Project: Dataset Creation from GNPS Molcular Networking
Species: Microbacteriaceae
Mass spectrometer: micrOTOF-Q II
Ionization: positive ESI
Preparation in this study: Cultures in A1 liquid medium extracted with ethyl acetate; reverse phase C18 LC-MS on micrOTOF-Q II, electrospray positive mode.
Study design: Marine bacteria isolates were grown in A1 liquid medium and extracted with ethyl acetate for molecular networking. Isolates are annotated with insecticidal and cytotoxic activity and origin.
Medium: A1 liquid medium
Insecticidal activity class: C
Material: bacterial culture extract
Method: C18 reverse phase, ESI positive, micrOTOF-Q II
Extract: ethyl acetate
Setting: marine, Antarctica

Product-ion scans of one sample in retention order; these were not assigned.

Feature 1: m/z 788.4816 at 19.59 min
Large [over 20%]: m/z 788.477, 105.068, 771.451
Small [up to 20%]: m/z 772.454, 121.063, 773.448, 106.071, 122.067, 133.083, 269.153, 313.178, 397.240, 131.081, 353.216, 103.050

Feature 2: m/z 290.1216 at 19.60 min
Large [over 20%]: m/z 290.120, 126.035
Small [up to 20%]: m/z 99.022, 127.036, 97.005, 128.037, 273.182, 109.023

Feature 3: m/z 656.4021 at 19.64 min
Large [over 20%]: m/z 656.399, 639.371, 105.068, 640.374, 121.062
Small [up to 20%]: m/z 535.307, 315.250, 269.152, 313.180, 133.083, 106.070, 103.052, 641.376, 445.249, 536.315, 401.232, 353.218

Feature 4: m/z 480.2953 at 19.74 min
Large [over 20%]: m/z 105.069, 359.207, 444.311, 121.064, 463.273, 103.052, 445.311
Small [up to 20%]: m/z 360.210, 269.155, 464.284, 480.293, 91.049, 462.308, 106.071, 355.262, 337.257, 107.082, 315.177, 426.307, 412.281, 446.319, 313.175

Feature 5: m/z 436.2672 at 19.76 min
Large [over 20%]: m/z 315.177, 105.067, 419.245, 267.198, 418.241, 121.060
Small [up to 20%]: m/z 269.158, 403.237, 103.053, 434.278, 367.250, 133.093, 316.187, 275.195, 383.284, 131.082, 399.316, 420.245, 381.307, 351.218, 324.201, 385.231, 119.079, 356.255, 361.179, 401.316, 91.049, 421.245, 107.077, 362.140, 402.229, 401.231, 106.073, 273.144, 338.201, 366.037

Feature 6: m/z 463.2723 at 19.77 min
Large [over 20%]: m/z 463.275, 461.265, 426.293, 337.243, 444.300, 430.288, 353.228, 445.313, 412.275, 355.256, 120.082, 427.279, 319.218, 359.192, 105.068, 413.296
Small [up to 20%]: m/z 395.291, 122.066, 126.061, 269.174, 354.277, 365.238, 263.152, 285.143, 410.253, 411.294, 447.307, 96.035, 119.089, 121.067, 271.209, 103.047, 302.057, 418.359, 161.137, 444.475

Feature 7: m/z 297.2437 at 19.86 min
Large [over 20%]: m/z 263.190, 113.056, 279.213, 280.231, 91.048, 117.074, 109.066, 111.075, 121.098, 134.108, 281.240, 203.174, 256.159, 95.076, 107.051, 119.100, 264.078, 103.048, 135.144, 141.068, 277.215
Small [up to 20%]: m/z 105.071, 128.103, 116.049, 95.046, 152.979, 125.091, 270.096, 155.068, 97.058, 278.130, 294.831, 153.125, 92.046, 256.801, 133.092

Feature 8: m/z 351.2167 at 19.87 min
Large [over 20%]: m/z 332.177, 333.199, 317.214, 297.179, 299.214, 315.213, 335.220, 303.194, 293.363, 349.234, 111.076, 283.136, 108.091, 270.192, 318.216, 335.126, 268.833, 289.205, 336.075, 93.070, 124.070, 271.182, 321.273, 252.171, 107.082, 307.226, 316.146, 310.063, 287.193, 291.179, 334.122, 108.047, 127.068, 172.124, 289.300, 334.235

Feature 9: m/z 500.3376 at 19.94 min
Large [over 20%]: m/z 110.058, 500.335, 482.322
Small [up to 20%]: m/z 464.323, 483.323, 446.300, 111.062

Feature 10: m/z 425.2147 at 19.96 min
Large [over 20%]: m/z 280.144, 266.130, 308.142
Small [up to 20%]: m/z 281.148, 425.218, 309.140, 355.257, 423.264, 267.132, 294.129, 356.271

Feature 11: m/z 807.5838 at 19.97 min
Large [over 20%]: m/z 415.280, 416.293, 807.585, 280.145, 483.270, 326.138, 335.233, 328.163, 416.174, 452.246, 515.197
Small [up to 20%]: m/z 358.283, 356.317, 542.118, 381.255, 290.105, 335.082, 337.215, 557.150, 791.390, 292.242, 327.171, 794.330, 479.266, 195.077, 363.250, 121.019, 462.319, 525.291, 370.110, 442.099, 482.259, 157.097, 463.181, 367.991, 392.231

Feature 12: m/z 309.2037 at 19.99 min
Large [over 20%]: m/z 309.207, 275.193, 291.199, 273.188, 307.220, 293.218
Small [up to 20%]: m/z 91.049, 257.192, 264.092, 130.068, 97.066, 125.093, 105.076, 265.214, 290.088, 95.080, 107.073, 283.149, 290.962, 179.991, 265.128, 292.220, 307.044, 276.193, 271.259, 157.126, 179.153, 111.089, 306.918, 119.044, 276.010, 272.043, 297.241
